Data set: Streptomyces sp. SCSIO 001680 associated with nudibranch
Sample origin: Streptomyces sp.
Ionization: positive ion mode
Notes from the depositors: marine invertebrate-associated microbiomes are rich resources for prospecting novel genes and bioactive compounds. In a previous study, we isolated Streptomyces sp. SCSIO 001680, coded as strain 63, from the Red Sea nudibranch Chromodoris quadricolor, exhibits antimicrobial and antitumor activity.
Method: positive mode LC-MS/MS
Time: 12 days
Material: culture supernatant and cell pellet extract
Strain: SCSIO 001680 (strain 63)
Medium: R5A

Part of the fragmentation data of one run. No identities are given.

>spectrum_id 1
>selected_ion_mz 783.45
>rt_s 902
263.19=100
137.12=58
331.21=32
783.45=30
721.45=29
179.16=28
123.15=26
109.18=23
139.14=21
99.13=20
153.11=20
149.15=18
407.22=18
657.40=18

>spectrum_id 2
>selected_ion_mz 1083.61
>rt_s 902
1083.61=100
1021.60=89
1022.61=51
1039.62=15
1003.59=5
1065.59=5
893.52=3

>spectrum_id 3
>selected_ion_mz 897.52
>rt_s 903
263.19=100
331.21=98
407.22=92
137.12=91
129.16=68
179.15=66
363.23=55
123.15=53
139.14=47
391.26=47
375.19=46
897.52=43
97.15=43
85.15=36

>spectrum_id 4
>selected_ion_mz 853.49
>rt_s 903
319.21=100
263.19=75
129.16=60
97.15=39
193.17=38
391.26=35
85.15=33
179.15=32
853.49=31
363.19=27
301.20=25
127.14=24
281.20=23
109.14=21

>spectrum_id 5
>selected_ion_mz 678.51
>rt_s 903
537.49=100
678.51=28
95.17=22
109.18=15
81.16=11
123.19=10
83.18=9
268.29=9
97.18=9
85.19=8
137.20=7
111.19=6
71.19=5
313.30=5

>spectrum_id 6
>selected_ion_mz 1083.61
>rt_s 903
1083.60=100
1021.60=87
1039.61=15
1003.59=5
1065.59=4
893.52=3

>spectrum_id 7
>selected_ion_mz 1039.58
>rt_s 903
1039.58=100
977.58=69
995.59=35
849.49=2

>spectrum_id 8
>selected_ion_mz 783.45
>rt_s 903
263.19=100
137.12=72
179.16=33
331.21=32
783.45=31
721.45=31
123.15=30
109.14=30
139.14=28
149.15=24
99.13=22
153.11=22
407.22=21
657.40=18

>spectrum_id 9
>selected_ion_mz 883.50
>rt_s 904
263.19=100
317.19=82
349.22=81
129.16=75
393.20=75
391.26=58
179.16=52
883.50=48
97.15=47
123.11=45
281.20=40
85.15=36
357.18=35
137.12=29

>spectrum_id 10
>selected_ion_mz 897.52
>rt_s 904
331.21=100
407.22=99
263.19=93
137.12=85
129.16=64
179.15=61
363.23=58
391.26=53
123.15=48
375.19=46
139.14=44
897.52=40
97.15=40
85.15=30

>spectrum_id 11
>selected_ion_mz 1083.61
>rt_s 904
1083.60=100
1021.60=85
1022.61=49
1039.61=14
1003.59=5
1065.59=4
893.52=2

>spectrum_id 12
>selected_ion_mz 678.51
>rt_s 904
537.49=100
678.50=29
95.17=23
109.18=17
81.16=11
123.19=10
268.29=9
97.18=9
137.20=7
299.28=5
207.25=2

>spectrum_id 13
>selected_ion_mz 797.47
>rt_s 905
277.21=100
797.46=47
137.12=27
149.15=25
125.16=20
233.19=15
109.18=14
179.15=12
99.13=12
407.22=10
123.15=10
163.13=9
153.11=9
735.47=9

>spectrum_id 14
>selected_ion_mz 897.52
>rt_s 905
407.22=100
331.21=99
263.19=95
137.12=86
129.16=63
179.15=60
363.23=56
391.26=51
375.19=48
123.15=46
139.14=42
897.52=40
97.15=37
439.24=29

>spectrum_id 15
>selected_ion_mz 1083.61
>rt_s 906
1083.60=100
1021.60=87
1039.61=15
1003.59=5
1065.59=4
893.52=2

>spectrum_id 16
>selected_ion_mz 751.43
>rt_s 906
263.19=100
137.12=32
331.21=27
407.22=20
139.14=19
179.16=17
109.14=16
375.19=14
149.15=14
123.15=12
71.15=10
669.36=6
133.17=6
159.17=4

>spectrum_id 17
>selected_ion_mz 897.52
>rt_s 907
331.21=100
407.22=97
263.19=96
137.12=94
129.16=67
179.15=64
363.23=56
391.26=53
375.19=51
123.15=50
139.14=47
97.15=42
897.52=41
85.15=37

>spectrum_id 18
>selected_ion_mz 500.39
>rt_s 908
172.13=100
500.39=35
173.13=11

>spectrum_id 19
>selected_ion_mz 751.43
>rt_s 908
263.19=100
137.12=35
331.21=30
179.15=24
407.22=23
139.14=22
149.15=19
123.15=17
109.18=17
375.19=12
71.15=12
135.14=8
439.24=8
151.17=5

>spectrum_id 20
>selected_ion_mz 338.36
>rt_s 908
338.36=100
321.33=19
83.18=10
97.18=9
303.33=9
95.17=7
100.16=6
114.16=5
121.17=5
109.18=5
135.18=5
69.17=4
111.19=4
81.16=4

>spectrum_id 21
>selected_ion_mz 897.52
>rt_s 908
407.22=100
331.21=97
263.19=91
137.12=84
129.16=61
179.15=60
363.23=57
391.26=50
375.19=47
897.52=45
123.15=43
139.14=42
97.15=38
439.24=31

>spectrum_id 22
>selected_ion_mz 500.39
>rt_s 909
172.13=100
500.39=37
173.13=12

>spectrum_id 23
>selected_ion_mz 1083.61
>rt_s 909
1083.60=100
1021.60=91
1022.61=51
1039.61=16
1003.59=5
1065.59=4
893.52=2

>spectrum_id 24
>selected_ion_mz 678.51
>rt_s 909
338.36=100
537.49=72
678.51=21
95.17=20
109.18=16
97.18=14
83.18=11
81.16=10
111.19=9
123.19=9
85.19=9
321.34=8
268.29=7
137.20=6

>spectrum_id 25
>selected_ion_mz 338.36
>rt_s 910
338.36=100
321.33=20
83.18=11
97.18=9
303.33=8
95.17=7
69.17=5
100.16=5
81.16=5
114.16=5
135.18=4
93.15=4
121.17=4
109.18=4

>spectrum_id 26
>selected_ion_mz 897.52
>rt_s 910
331.21=100
407.22=100
263.19=95
137.12=82
129.16=65
363.23=60
179.15=59
391.26=52
123.15=45
897.52=44
139.14=43
375.19=42
97.15=39
281.20=29

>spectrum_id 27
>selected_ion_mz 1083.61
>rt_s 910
1083.60=100
1021.60=74
1039.61=12
1065.59=5
1003.59=4
893.52=2

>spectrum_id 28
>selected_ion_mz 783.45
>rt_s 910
263.19=100
137.12=61
331.21=38
783.45=33
721.45=31
123.15=27
407.22=27
179.15=26
109.14=24
139.14=21
625.37=21
657.40=20
363.23=19
149.15=19

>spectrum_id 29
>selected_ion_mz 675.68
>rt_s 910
338.36=100
537.49=45
95.17=14
97.18=12
109.18=10
83.18=10
111.19=8
123.19=7
321.33=6
303.33=5
268.29=4
137.20=4
128.17=4
149.19=3

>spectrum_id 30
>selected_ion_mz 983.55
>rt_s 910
951.53=100
889.53=99
921.55=66
952.53=55
890.53=49
983.55=41
907.54=11
743.43=8
761.44=7
939.56=4
793.47=4
805.43=3

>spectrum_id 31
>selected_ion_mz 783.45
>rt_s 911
263.19=100
137.12=69
331.21=37
721.45=31
783.45=31
179.15=28
123.15=28
109.14=27
407.22=26
139.14=23
153.11=22
625.37=21
657.40=20
149.15=20

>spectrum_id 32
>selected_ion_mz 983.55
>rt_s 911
951.53=100
889.53=94
921.55=64
983.55=42
907.53=12
743.43=8
761.44=6
939.56=4
793.47=4
805.43=3

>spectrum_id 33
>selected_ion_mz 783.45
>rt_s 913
263.19=100
137.12=66
331.21=38
721.45=32
783.45=32
179.16=28
123.15=27
407.22=27
109.14=26
139.14=23
625.37=22
657.40=21
153.11=21
363.23=20

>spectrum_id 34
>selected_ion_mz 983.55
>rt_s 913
951.53=100
889.53=60
921.55=45
983.55=41
907.54=7
743.43=5
761.44=4
805.43=3
939.56=3
793.47=2

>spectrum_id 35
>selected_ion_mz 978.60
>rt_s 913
951.52=100
978.60=85
889.52=79
263.19=74
921.55=54
331.21=52
916.60=24
137.12=20
129.16=15
179.15=14
375.19=11
946.57=9
139.14=9
123.15=9

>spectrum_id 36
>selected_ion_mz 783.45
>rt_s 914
263.19=100
137.12=65
331.21=38
721.45=33
783.45=31
407.22=28
179.15=26
123.15=26
109.14=25
625.37=22
139.14=22
657.40=21
363.23=20
153.11=20

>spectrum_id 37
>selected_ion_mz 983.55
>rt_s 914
951.52=100
889.53=87
921.55=58
952.53=52
890.53=44
983.55=40
907.54=9
743.43=8
761.44=7
939.56=4
805.43=3
793.47=3

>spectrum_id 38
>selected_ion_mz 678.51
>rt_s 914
537.49=100
678.51=27
95.17=21
109.18=15
81.16=12
97.18=9
123.19=8
268.29=8
137.20=7
299.28=6
111.19=6

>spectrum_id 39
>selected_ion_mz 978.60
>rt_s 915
951.53=100
978.60=84
889.52=78
263.19=68
921.55=56
331.21=45
916.59=22
137.12=20
129.16=14
375.19=11
179.15=10
139.14=9
946.57=9
123.15=7

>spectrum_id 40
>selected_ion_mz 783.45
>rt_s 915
263.19=100
137.12=68
331.21=37
783.45=31
721.45=30
179.15=27
123.15=26
109.14=25
407.22=25
139.14=23
153.11=21
625.37=20
363.23=19
657.40=19

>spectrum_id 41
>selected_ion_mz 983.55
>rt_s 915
951.52=100
889.52=83
921.55=56
952.53=53
983.55=42
907.53=9
743.43=7
761.44=5
939.56=4
805.43=4
793.47=3

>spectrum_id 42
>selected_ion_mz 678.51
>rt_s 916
537.49=100
678.50=27
95.17=20
109.18=16
81.16=9
123.19=9
97.18=9
268.29=8
137.20=6
299.28=4
313.29=4
151.21=3
239.27=3

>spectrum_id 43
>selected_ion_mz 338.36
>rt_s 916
338.36=100
321.33=22
83.18=15
97.18=14
135.18=8
109.18=7
114.16=6
95.17=5
149.19=3

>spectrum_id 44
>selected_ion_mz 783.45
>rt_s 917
263.19=100
137.12=65
331.21=33
783.45=28
123.15=27
179.15=26
721.45=26
109.14=25
139.14=22
153.11=21
149.15=21
407.22=20
99.13=18
151.13=18

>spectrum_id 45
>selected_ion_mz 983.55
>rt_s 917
951.52=100
889.52=82
921.55=58
983.55=42
907.53=9
743.43=7
761.44=5
939.56=3
805.43=3
793.47=3

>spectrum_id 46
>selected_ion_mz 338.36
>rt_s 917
338.36=100
321.33=18
97.18=12
83.18=12
95.17=9
111.19=7
121.17=6
135.18=5

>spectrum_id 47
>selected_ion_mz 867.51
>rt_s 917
333.22=100
129.16=51
263.19=49
193.17=35
867.50=33
97.15=31
391.26=29
123.15=29
85.15=26
141.15=24
627.39=23
281.20=22
365.25=20
377.21=18

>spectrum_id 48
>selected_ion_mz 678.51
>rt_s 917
537.49=100
678.50=28
95.17=22
109.18=17
81.16=12
123.19=9
97.18=9
268.29=8
333.22=8
111.19=7
137.20=6
313.29=5
299.28=5
151.21=3

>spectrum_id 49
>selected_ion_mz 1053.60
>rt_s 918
991.59=100
1053.59=89
1009.60=25
973.58=3

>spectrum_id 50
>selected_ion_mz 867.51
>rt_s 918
333.22=100
129.16=59
263.19=58
193.17=44
97.15=41
867.51=32
123.15=32
141.15=32
85.15=31
391.26=31
627.39=24
281.20=23
111.16=20
179.15=19

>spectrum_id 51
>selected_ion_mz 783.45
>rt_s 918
263.19=100
137.12=66
331.21=31
721.45=29
783.45=29
179.15=28
109.14=26
139.14=24
123.15=22
407.22=21
153.11=20
149.15=20
363.23=19
125.16=18

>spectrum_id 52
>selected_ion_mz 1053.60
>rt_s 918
991.59=100
1053.59=85
1009.60=23
973.58=4

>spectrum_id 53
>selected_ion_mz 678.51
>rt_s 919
537.49=100
678.51=30
95.17=20
109.18=18
333.22=14
123.19=11
81.16=11
268.29=9
263.19=9
97.18=9
85.19=7
137.20=6
111.19=5
149.15=5

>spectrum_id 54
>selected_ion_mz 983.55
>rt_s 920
951.52=100
889.52=72
921.55=59
983.55=42
743.43=4

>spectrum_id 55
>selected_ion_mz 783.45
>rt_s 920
263.19=100
137.12=74
331.21=32
123.15=29
109.14=29
783.45=29
721.45=27
179.15=25
139.14=23
153.11=23
149.15=20
407.22=20
99.13=20
151.13=19

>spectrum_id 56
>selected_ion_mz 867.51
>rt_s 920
333.22=100
129.16=60
263.19=60
193.17=43
867.51=40
97.15=35
123.15=34
141.15=30
391.26=29
85.15=27
627.39=25
281.20=22
111.16=22
109.14=20

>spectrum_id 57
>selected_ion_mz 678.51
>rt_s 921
537.49=100
678.50=30
95.17=20
109.18=15
123.19=12
81.16=11
268.29=9
97.18=8
137.20=7
111.19=7
313.29=5
151.21=4
239.27=3
207.25=3

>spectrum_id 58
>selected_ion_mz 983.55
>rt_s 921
951.52=100
889.52=79
921.55=59
983.55=45
907.53=9
939.56=5
743.43=5
761.44=4
793.47=3

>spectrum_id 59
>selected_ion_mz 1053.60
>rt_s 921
991.59=100
1053.59=92
1009.60=26
1051.58=4
1035.58=4

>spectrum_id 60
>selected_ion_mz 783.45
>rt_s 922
263.19=100
137.12=73
109.14=33
331.21=31
123.15=31
179.15=30
721.45=30
783.45=30
139.14=26
153.11=24
149.15=22
125.16=22
407.22=22
99.13=21

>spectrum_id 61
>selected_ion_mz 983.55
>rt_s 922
951.52=100
889.52=77
921.55=58
983.55=48
743.43=6
761.44=4
793.47=3
939.56=3

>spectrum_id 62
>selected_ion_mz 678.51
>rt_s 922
537.49=100
678.50=29
95.17=23
109.18=16
81.16=11
268.29=8
137.20=8
123.19=8
97.18=7
299.28=4
239.27=3

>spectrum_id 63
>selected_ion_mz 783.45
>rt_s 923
263.19=100
137.12=65
783.45=29
721.45=28
331.21=28
109.14=25
123.15=24
179.15=21
139.14=21
149.15=20
153.11=18
125.16=17
407.21=17
151.13=17

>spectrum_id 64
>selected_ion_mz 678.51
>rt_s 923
537.49=100
678.50=28
95.17=21
109.18=15
81.16=11
268.29=10
123.19=10
97.18=8
137.20=7
299.28=4

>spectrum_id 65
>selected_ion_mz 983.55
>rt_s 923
951.52=100
889.52=79
921.55=60
983.55=45
907.53=9
743.43=5
761.44=4
939.56=4
793.47=3

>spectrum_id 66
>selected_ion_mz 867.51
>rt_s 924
805.50=100
867.50=37
333.22=21
263.19=15
823.51=13
129.16=13
193.17=10
97.15=9
123.15=6
391.26=6
141.15=5
109.18=4
365.25=4
149.15=4

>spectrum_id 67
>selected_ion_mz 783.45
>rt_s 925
263.19=100
137.12=68
783.45=32
331.21=31
123.15=30
109.14=30
721.45=28
179.16=26
149.15=22
139.14=21
407.22=20
151.13=19
153.11=19
125.16=17

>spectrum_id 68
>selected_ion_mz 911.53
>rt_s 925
345.22=100
263.19=100
421.23=92
129.16=84
377.25=81
911.53=66
137.12=66
149.15=54
391.26=53
151.13=52
123.15=51
179.15=48
409.27=46
97.15=42

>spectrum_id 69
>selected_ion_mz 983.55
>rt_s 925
951.52=100
889.52=69
921.55=56
983.55=52
743.43=5

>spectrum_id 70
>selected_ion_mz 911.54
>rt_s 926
345.22=100
263.19=90
129.16=76
377.25=74
421.23=72
151.13=69
123.15=61
179.16=59
153.15=50
911.53=50
97.15=47
149.15=46
137.12=43
391.26=42

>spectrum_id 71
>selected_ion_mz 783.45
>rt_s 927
263.19=100
137.12=98
179.16=55
123.15=50
109.18=43
151.13=42
149.15=39
153.11=36
139.14=33
99.13=31
125.16=30
331.21=25
193.17=24
783.45=23

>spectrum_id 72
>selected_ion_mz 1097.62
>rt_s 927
1035.62=100
1097.62=87
1053.63=16
1017.61=4

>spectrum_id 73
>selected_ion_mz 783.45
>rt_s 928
263.19=100
137.12=66
783.45=34
123.15=33
331.21=33
179.16=31
109.18=30
721.45=28
139.14=21
151.13=21
99.13=21
153.11=20
407.22=17
363.23=16

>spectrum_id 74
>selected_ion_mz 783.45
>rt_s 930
263.19=100
137.12=81
783.45=37
721.45=36
331.21=33
123.15=29
179.15=29
109.18=29
149.15=24
153.11=23
625.37=22
99.13=22
139.14=22
407.22=21

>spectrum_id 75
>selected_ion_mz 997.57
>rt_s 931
965.54=100
903.54=82
935.57=57
997.57=39
757.45=6

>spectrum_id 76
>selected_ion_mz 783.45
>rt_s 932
263.19=100
137.12=74
783.45=36
331.21=33
721.45=31
109.14=28
123.15=28
179.16=26
99.13=23
153.11=22
139.14=20
149.15=19
407.22=18
689.43=16

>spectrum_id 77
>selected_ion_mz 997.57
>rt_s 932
965.54=100
903.54=72
935.57=51
997.57=41
889.53=6
775.46=4
757.45=4

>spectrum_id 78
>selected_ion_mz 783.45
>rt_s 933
263.19=100
137.12=69
721.45=33
109.18=31
783.45=31
331.21=30
179.16=27
123.15=27
139.14=25
149.15=23
99.13=23
125.16=22
153.11=19
657.40=19

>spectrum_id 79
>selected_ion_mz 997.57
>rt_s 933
965.54=100
903.54=76
935.57=55
997.57=38
757.45=5

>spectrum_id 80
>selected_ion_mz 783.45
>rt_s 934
263.19=100
137.12=72
783.45=36
721.45=35
109.14=34
123.15=30
331.21=29
179.15=26
99.13=25
139.14=23
153.11=21
149.12=20
657.40=20
125.16=18

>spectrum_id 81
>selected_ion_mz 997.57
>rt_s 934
965.54=100
903.54=68
935.57=46
997.56=43
757.45=4

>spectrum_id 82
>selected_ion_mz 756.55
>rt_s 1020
160.13=100
756.55=18
528.35=10
93.16=2

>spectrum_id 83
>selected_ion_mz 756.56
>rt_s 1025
160.13=100
756.55=18
528.35=10
105.15=3

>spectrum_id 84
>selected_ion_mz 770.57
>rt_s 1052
160.13=100
770.57=19
528.35=10
159.12=2

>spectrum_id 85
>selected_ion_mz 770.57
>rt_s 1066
160.13=100
770.57=20
528.35=10

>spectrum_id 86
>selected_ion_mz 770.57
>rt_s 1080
160.13=100
770.57=19
528.35=10

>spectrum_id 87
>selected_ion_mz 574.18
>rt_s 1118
232.10=100
365.12=54
203.10=18
574.18=4

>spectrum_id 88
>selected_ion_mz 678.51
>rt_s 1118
537.49=100
678.50=31
95.17=19
109.18=16
123.19=11
268.29=10
81.16=10
137.20=9
299.28=5

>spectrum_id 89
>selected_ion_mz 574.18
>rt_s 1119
232.10=100
365.12=54
203.09=15
574.18=4

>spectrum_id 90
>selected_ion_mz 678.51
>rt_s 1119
537.49=100
678.51=32
95.17=21
109.18=15
123.19=10
97.18=9
81.16=9
268.29=9
137.20=7
299.28=4

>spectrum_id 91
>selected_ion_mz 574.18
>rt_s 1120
232.10=100
365.12=54
203.09=15
574.18=4
